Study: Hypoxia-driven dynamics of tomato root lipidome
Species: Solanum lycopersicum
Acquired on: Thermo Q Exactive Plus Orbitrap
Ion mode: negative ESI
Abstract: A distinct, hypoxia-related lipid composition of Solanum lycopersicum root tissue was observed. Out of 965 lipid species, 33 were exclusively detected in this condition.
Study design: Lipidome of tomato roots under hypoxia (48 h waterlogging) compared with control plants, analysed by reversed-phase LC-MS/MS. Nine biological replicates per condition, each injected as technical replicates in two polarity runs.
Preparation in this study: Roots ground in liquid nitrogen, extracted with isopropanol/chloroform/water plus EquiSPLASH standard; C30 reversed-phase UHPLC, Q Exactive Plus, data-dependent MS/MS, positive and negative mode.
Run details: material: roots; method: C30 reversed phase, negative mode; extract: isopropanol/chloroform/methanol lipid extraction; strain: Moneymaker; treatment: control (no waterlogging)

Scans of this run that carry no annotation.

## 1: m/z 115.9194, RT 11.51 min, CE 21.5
1) 99.9244;11
2) 115.9194;100

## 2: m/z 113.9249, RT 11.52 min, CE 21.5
1) 59.0487;1
2) 68.9943;34
3) 69.9976;36
4) 76.0992;1
5) 97.9299;9
6) 112.1075;1
7) 113.9249;100

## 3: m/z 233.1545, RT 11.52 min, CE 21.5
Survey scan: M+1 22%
1) 51.9450;1
2) 54.0292;1
3) 69.0303;20
4) 83.0486;1
5) 106.9426;1
6) 115.9186;1
7) 153.9663;1
8) 188.9413;1
9) 233.1541;100

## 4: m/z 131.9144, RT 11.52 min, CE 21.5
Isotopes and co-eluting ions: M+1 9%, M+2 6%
1) 99.9243;6
2) 100.9321;7
3) 115.9194;100

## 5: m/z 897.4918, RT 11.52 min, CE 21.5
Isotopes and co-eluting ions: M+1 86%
1) 100.9322;20
2) 115.9194;59
3) 116.9274;2
4) 156.9797;1
5) 158.9745;100
6) 163.0334;1
7) 219.0028;3
8) 248.1608;1
9) 257.9325;1
10) 381.4280;1
11) 405.7315;1
12) 594.3247;1

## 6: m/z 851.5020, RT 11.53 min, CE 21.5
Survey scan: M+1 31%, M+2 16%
1) 68.9943;15
2) 70.9818;3
3) 70.9859;3
4) 112.9842;100
5) 163.0319;2
6) 491.9019;1

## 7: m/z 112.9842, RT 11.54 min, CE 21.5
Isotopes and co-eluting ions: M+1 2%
1) 59.0488;1
2) 68.9943;100
3) 112.9843;10

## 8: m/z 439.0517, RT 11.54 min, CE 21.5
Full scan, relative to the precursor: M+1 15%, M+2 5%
1) 68.9941;7
2) 72.9675;1
3) 83.9470;1
4) 112.9842;73
5) 131.8266;1
6) 150.0125;1
7) 150.8130;1
8) 162.0253;5
9) 163.0332;4
10) 253.2023;1
11) 260.2812;1
12) 270.8827;1
13) 325.0588;100

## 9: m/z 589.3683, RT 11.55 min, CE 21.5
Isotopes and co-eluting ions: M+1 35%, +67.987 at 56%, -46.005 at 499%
1) 163.0326;24
2) 170.9670;14
3) 474.8313;13
4) 543.3633;100
5) 569.4384;14

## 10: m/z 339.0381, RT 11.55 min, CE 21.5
1) 70.9657;14
2) 163.1117;21
3) 176.0040;31
4) 177.0125;17
5) 248.8252;22
6) 339.0383;100

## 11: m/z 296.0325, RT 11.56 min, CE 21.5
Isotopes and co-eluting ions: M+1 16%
1) 187.8891;2
2) 232.2456;2
3) 239.9928;2
4) 296.0323;100

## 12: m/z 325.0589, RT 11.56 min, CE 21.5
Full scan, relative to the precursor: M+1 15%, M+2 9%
1) 161.0168;1
2) 162.0247;29
3) 163.0325;16
4) 293.0876;1
5) 325.0588;100

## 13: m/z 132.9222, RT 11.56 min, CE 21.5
1) 100.9322;9
2) 115.9194;100
3) 116.9197;4
4) 132.9222;20

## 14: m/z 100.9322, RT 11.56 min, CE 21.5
1) 99.9244;26
2) 100.9247;23
3) 100.9322;100
4) 100.9666;1

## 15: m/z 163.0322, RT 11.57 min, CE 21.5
1) 58.0898;2
2) 116.9271;4
3) 118.9226;9
4) 118.9912;11
5) 119.0489;10
6) 149.9244;2
7) 163.0323;100

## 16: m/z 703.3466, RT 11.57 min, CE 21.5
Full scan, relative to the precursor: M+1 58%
1) 96.8589;2
2) 100.9323;19
3) 115.9194;45
4) 158.9745;100
5) 201.1126;2
6) 219.1343;3
7) 219.1528;3
8) 298.7931;2
9) 357.0962;2
10) 521.9341;2
11) 642.4366;2

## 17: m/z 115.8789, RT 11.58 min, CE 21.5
1) 70.2101;16
2) 99.9244;100
3) 115.8785;5

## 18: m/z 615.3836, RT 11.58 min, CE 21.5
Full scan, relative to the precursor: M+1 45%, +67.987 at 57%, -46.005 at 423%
1) 115.9193;40
2) 118.0127;24
3) 144.9221;31
4) 163.0326;33
5) 569.3784;100
6) 580.5472;29

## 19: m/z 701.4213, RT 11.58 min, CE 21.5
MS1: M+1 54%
1) 52.9683;30
2) 60.8984;28
3) 86.8853;28
4) 98.9386;33
5) 112.9836;45
6) 113.9248;49
7) 156.9804;76
8) 163.0326;100
9) 287.1223;60
10) 389.1537;59
11) 404.7584;31
12) 407.1594;39

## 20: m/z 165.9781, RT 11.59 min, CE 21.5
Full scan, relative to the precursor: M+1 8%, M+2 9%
1) 57.9744;1
2) 134.0056;1
3) 165.9781;100

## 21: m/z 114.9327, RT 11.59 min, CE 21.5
1) 65.8923;1
2) 68.9942;12
3) 71.0486;1
4) 97.9299;11
5) 99.9243;76
6) 114.9327;100

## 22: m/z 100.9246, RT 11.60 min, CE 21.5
1) 83.9294;2
2) 100.9247;100

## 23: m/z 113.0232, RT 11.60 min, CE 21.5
1) 59.0487;1
2) 68.9943;100
3) 70.6109;1

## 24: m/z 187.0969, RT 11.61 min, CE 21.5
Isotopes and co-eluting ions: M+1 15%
1) 113.9250;4
2) 125.0959;46
3) 126.0987;2
4) 141.1283;2
5) 142.8969;17
6) 143.8978;19
7) 158.8922;23
8) 159.8927;33
9) 187.0969;100

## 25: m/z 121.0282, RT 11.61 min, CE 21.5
1) 59.7281;3
2) 70.3550;19
3) 70.6461;2
4) 74.7660;3
5) 80.4610;2
6) 116.2182;3
7) 121.0282;100

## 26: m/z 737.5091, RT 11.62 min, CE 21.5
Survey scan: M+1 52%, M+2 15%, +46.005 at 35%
1) 163.0326;100
2) 277.2174;2
3) 278.2209;2
4) 279.2330;5
5) 280.2365;4
6) 737.5014;5

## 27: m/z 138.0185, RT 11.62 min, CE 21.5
1) 108.0203;10
2) 111.0066;3
3) 113.0091;3
4) 138.0185;100

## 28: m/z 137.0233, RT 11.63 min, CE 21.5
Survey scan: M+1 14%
1) 93.0330;100
2) 93.1158;5
3) 108.0202;9
4) 137.0233;74

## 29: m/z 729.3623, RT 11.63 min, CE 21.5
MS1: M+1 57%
1) 52.9165;2
2) 54.9603;2
3) 97.0699;2
4) 100.9322;17
5) 109.9448;2
6) 115.9193;41
7) 123.9235;2
8) 138.9093;2
9) 155.8396;2
10) 158.9745;100
11) 219.2393;3
12) 245.0760;2
13) 293.2116;11
14) 294.2155;8

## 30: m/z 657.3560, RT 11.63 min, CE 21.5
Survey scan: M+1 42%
1) 68.9942;12
2) 112.9842;100
3) 155.1500;1
4) 212.2054;1
5) 437.3906;1

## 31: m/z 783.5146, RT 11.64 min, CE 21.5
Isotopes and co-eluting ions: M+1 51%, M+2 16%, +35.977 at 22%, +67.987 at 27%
1) 158.9737;1
2) 163.0325;100
3) 415.2260;1
4) 696.4637;2
5) 737.5073;11

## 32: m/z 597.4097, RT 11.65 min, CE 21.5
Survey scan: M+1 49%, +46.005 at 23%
1) 100.9321;1
2) 112.9845;1
3) 115.9194;1
4) 147.0551;3
5) 158.9753;3
6) 162.0255;1
7) 163.0325;25
8) 164.0356;1
9) 165.0279;1
10) 253.2169;2
11) 333.2020;1
12) 361.1958;1
13) 569.4149;9
14) 597.4097;100

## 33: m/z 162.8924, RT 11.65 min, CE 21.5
1) 116.9274;2
2) 118.9230;7
3) 118.9911;9
4) 119.0126;2
5) 119.0488;10
6) 119.9220;3
7) 160.9503;2
8) 162.8926;100

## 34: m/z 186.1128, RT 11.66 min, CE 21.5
1) 63.0376;3
2) 69.9862;37
3) 70.1022;4
4) 87.9646;4
5) 105.0803;4
6) 125.0958;50
7) 142.8969;18
8) 148.1322;4
9) 158.8921;26
10) 186.1124;100

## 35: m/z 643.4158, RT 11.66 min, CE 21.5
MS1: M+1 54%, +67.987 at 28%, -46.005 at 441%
1) 100.9323;25
2) 115.9197;46
3) 158.9745;100
4) 163.0325;11
5) 211.8627;9
6) 246.9637;51
7) 597.4109;56
8) 598.9221;10

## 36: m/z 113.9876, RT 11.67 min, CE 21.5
1) 68.9943;100
2) 69.9976;87
3) 97.9299;39
4) 113.9876;19

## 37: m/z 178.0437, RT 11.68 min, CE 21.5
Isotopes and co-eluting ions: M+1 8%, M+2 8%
1) 53.0554;2
2) 84.9890;2
3) 134.9869;2
4) 145.0395;3
5) 146.0474;3
6) 162.0246;73
7) 174.0085;4
8) 178.0435;100

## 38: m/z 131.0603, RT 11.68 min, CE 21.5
1) 52.9579;2
2) 60.9488;2
3) 85.0646;4
4) 87.0438;9
5) 99.9246;9
6) 113.9249;37
7) 131.0603;100

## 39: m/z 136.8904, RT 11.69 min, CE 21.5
1) 61.9049;3
2) 65.9946;3
3) 93.0331;47
4) 102.0017;3
5) 109.0275;3
6) 136.8906;100

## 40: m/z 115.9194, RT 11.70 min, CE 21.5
1) 99.9244;11
2) 115.9194;100

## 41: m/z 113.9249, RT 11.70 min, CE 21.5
1) 59.0488;2
2) 68.9943;36
3) 69.9976;38
4) 78.9476;1
5) 97.9300;10
6) 113.9249;100

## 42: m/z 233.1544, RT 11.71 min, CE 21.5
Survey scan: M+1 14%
1) 109.0757;1
2) 219.0640;2
3) 233.1541;100

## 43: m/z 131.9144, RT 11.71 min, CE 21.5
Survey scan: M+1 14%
1) 99.9244;8
2) 100.9323;5
3) 115.9194;100

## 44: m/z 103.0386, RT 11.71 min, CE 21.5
1) 57.0331;100
2) 59.0486;10
3) 100.9243;35
4) 103.0387;26

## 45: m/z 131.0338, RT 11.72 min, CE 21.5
1) 85.0644;9
2) 87.0438;23
3) 99.9243;34
4) 113.9249;100
5) 131.0337;12

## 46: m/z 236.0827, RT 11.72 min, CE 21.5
1) 53.8999;9
2) 60.0720;9
3) 64.8833;10
4) 87.9238;10
5) 91.1039;10
6) 91.9299;30
7) 103.9187;30
8) 109.9080;8
9) 135.9932;17
10) 145.9288;10
11) 174.0089;28
12) 176.0244;91
13) 178.0397;100
14) 236.0833;22

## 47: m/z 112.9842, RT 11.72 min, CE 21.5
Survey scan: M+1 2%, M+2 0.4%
1) 59.0488;1
2) 68.9942;100
3) 112.9842;9

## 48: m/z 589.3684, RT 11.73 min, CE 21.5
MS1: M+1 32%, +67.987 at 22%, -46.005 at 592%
1) 64.9741;14
2) 163.0329;15
3) 189.1660;14
4) 199.1556;14
5) 271.7195;17
6) 543.3635;100
7) 586.3307;18

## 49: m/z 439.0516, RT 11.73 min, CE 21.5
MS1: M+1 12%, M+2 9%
1) 68.9943;5
2) 92.8624;3
3) 112.9842;72
4) 163.0334;4
5) 214.9802;4
6) 219.1224;7
7) 264.2508;4
8) 325.0586;100

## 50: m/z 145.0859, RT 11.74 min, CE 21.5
1) 83.0487;4
2) 99.0799;2
3) 99.9242;5
4) 100.9322;53
5) 101.0593;5
6) 101.9323;6
7) 115.9194;100
8) 116.9194;11
9) 116.9273;5
10) 145.0863;2

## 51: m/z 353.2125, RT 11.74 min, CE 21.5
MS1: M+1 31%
1) 76.0356;3
2) 100.0633;2
3) 219.0342;4
4) 219.0536;4
5) 353.2126;100

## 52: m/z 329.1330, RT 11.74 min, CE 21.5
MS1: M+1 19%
1) 70.0325;34
2) 106.0077;3
3) 163.0325;100
4) 182.8888;4
5) 251.2727;4
6) 272.8257;4
7) 329.1311;7

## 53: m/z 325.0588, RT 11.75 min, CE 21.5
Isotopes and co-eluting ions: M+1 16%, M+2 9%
1) 161.0173;1
2) 162.0247;31
3) 163.0325;16
4) 325.0588;100

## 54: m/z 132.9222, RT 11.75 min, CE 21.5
1) 100.9321;7
2) 115.9194;100
3) 116.9195;4
4) 132.9222;20

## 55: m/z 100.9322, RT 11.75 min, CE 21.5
1) 99.9243;34
2) 100.9024;1
3) 100.9246;31
4) 100.9322;100
5) 100.9660;1

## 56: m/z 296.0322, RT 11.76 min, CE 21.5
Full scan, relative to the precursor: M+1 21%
1) 70.9620;3
2) 70.9662;7
3) 296.0323;100

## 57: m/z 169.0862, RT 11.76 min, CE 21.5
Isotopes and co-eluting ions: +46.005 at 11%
1) 70.8979;37
2) 71.0487;14
3) 125.0593;23
4) 125.0959;100
5) 169.0861;32

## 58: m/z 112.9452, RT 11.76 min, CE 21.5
1) 59.0487;1
2) 68.9943;100

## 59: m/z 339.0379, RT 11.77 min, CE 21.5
1) 163.1115;30
2) 176.0040;34
3) 177.0123;15
4) 248.8250;14
5) 339.0378;100

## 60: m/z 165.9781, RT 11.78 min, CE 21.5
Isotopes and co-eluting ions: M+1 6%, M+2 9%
1) 57.9745;1
2) 134.0057;1
3) 165.9780;100

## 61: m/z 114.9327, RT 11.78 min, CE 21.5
1) 68.9942;14
2) 97.9299;10
3) 99.9243;74
4) 114.9327;100

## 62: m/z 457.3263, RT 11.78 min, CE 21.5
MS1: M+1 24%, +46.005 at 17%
1) 147.0555;3
2) 162.0262;2
3) 163.0325;26
4) 230.9796;1
5) 429.3310;15
6) 457.3259;100

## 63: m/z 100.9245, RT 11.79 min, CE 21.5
1) 99.9243;33
2) 100.8977;1
3) 100.9246;30
4) 100.9322;100
5) 100.9655;1
6) 101.0232;1

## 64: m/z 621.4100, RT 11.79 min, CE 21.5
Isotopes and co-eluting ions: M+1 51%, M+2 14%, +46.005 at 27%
1) 58.9030;1
2) 163.0325;100
3) 281.2489;2
4) 297.7149;1
5) 535.7563;2
6) 621.4125;2

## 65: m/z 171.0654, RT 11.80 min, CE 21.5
1) 63.9484;14
2) 77.9805;14
3) 98.0464;14
4) 119.0300;16
5) 127.0753;100
6) 171.0653;81

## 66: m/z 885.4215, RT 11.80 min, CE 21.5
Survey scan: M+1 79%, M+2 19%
1) 78.9578;12
2) 163.0323;16
3) 196.0371;21
4) 214.0480;11
5) 252.9557;10
6) 270.9656;23
7) 288.9773;13
8) 531.1826;14
9) 533.1958;30
10) 535.2134;20
11) 551.2041;17
12) 577.1873;100
13) 579.2026;65
14) 793.4099;78

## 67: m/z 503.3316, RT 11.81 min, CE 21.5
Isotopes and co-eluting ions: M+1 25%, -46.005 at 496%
1) 61.0907;9
2) 63.0606;8
3) 71.9620;10
4) 181.0011;9
5) 429.3329;9
6) 457.3247;100
7) 472.2327;9

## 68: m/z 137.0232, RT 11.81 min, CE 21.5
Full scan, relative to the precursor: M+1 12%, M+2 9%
1) 52.9675;7
2) 53.0291;6
3) 93.0332;81
4) 108.0205;7
5) 137.0232;100

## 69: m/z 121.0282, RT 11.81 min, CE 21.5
1) 51.7635;4
2) 62.8516;4
3) 70.2707;37
4) 74.7111;4
5) 79.7109;5
6) 88.9616;4
7) 94.5676;4
8) 121.0282;100

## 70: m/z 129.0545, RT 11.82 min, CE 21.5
1) 65.0864;16
2) 70.8933;100
3) 70.8973;29
4) 85.0279;34
5) 99.9241;63
6) 122.9334;17
7) 129.0544;24

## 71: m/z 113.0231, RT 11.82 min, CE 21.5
1) 59.0488;1
2) 68.9943;100

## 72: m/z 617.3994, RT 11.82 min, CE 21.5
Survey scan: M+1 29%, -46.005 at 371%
1) 115.9194;33
2) 158.9742;69
3) 210.9782;11
4) 571.3958;100

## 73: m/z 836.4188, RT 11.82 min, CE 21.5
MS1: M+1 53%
1) 92.9379;4
2) 141.9588;6
3) 163.0327;8
4) 264.7926;4
5) 277.2157;9
6) 279.2325;12
7) 527.3242;5
8) 538.1658;10
9) 616.2652;4
10) 650.1140;5
11) 734.4777;6
12) 776.3716;44
13) 818.4116;24
14) 836.4169;100

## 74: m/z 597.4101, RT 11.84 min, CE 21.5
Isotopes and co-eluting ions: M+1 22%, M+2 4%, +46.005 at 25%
1) 147.0553;4
2) 158.9752;1
3) 163.0326;22
4) 569.4156;8
5) 597.4095;100

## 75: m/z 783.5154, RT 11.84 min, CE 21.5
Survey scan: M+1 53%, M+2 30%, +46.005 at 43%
1) 163.0324;100
2) 221.1705;6
3) 547.2972;7
4) 670.4011;6
5) 723.6168;13
6) 737.5093;7
7) 783.5257;11

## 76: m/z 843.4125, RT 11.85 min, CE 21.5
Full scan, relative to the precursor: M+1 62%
1) 147.0564;4
2) 152.9072;4
3) 163.0327;14
4) 219.1710;5
5) 219.1886;4
6) 252.9195;4
7) 306.9182;4
8) 567.5338;4
9) 605.5004;5
10) 694.2417;6
11) 752.3748;6
12) 781.4731;5
13) 825.3992;18
14) 843.4119;100

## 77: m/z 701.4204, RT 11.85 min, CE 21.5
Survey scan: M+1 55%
1) 51.7227;16
2) 70.6231;100
3) 94.8078;16
4) 137.3130;15
5) 186.2665;16
6) 213.1097;15
7) 278.2214;33
8) 376.5084;17
9) 435.5454;18

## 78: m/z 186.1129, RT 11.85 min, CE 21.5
1) 125.0957;46
2) 142.8974;8
3) 158.8921;12
4) 169.0851;4
5) 186.1126;100

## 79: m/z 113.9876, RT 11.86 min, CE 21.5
1) 68.9942;100
2) 69.9976;92
3) 74.9949;4
4) 97.9300;39
5) 113.9876;16

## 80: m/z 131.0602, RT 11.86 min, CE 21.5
1) 85.0645;3
2) 87.0436;11
3) 90.0838;2
4) 99.9244;8
5) 113.9249;24
6) 131.0603;100

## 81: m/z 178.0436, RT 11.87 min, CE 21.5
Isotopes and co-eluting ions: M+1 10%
1) 107.8983;3
2) 146.0474;6
3) 154.1229;2
4) 162.0247;64
5) 170.8639;3
6) 174.0078;3
7) 178.0435;100

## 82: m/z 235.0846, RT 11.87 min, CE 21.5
1) 89.9243;23
2) 90.9321;48
3) 102.9322;39
4) 106.9270;25
5) 122.1245;19
6) 128.9844;29
7) 145.0156;100
8) 146.9584;46
9) 166.1041;18
10) 176.0244;22
11) 187.0894;21
12) 217.2780;19
13) 219.0311;38

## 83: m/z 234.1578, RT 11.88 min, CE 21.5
1) 58.9999;4
2) 70.9657;23
3) 225.7885;5
4) 234.1578;100

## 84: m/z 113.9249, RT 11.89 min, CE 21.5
1) 60.0783;1
2) 68.9887;5
3) 68.9939;40
4) 69.9976;31
5) 84.9699;2
6) 97.9299;11
7) 106.0481;1
8) 113.9249;100

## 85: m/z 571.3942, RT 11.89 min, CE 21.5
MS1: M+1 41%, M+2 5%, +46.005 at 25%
1) 68.1015;1
2) 68.9943;1
3) 112.9842;12
4) 147.0552;3
5) 162.0249;2
6) 163.0326;21
7) 171.7864;1
8) 265.8299;1
9) 305.1689;1
10) 333.1641;1
11) 345.7220;1
12) 466.9225;1
13) 543.3982;9
14) 571.3941;100

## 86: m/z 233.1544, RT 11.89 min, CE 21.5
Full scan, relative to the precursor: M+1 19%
1) 78.9549;1
2) 118.8489;1
3) 150.8587;1
4) 163.0330;1
5) 233.1541;100

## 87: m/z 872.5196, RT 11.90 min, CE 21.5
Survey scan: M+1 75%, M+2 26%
1) 99.9247;1
2) 100.9322;18
3) 115.9194;43
4) 158.9745;100
5) 163.0322;1
6) 826.5500;2

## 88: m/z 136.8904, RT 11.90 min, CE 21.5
1) 87.1091;3
2) 93.0331;44
3) 136.8905;100

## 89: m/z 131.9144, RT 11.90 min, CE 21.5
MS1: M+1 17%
1) 99.9244;6
2) 100.9321;5
3) 115.9194;100

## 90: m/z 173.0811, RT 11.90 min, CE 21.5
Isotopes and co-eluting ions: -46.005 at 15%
1) 59.0122;21
2) 87.0436;5
3) 99.9242;15
4) 111.0801;67
5) 115.9194;13
6) 116.9273;18
7) 173.0811;100

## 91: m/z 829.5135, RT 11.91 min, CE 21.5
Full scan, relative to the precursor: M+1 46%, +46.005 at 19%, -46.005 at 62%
1) 112.9838;3
2) 121.8830;2
3) 163.0328;2
4) 284.2050;2
5) 570.7826;2
6) 829.5147;100
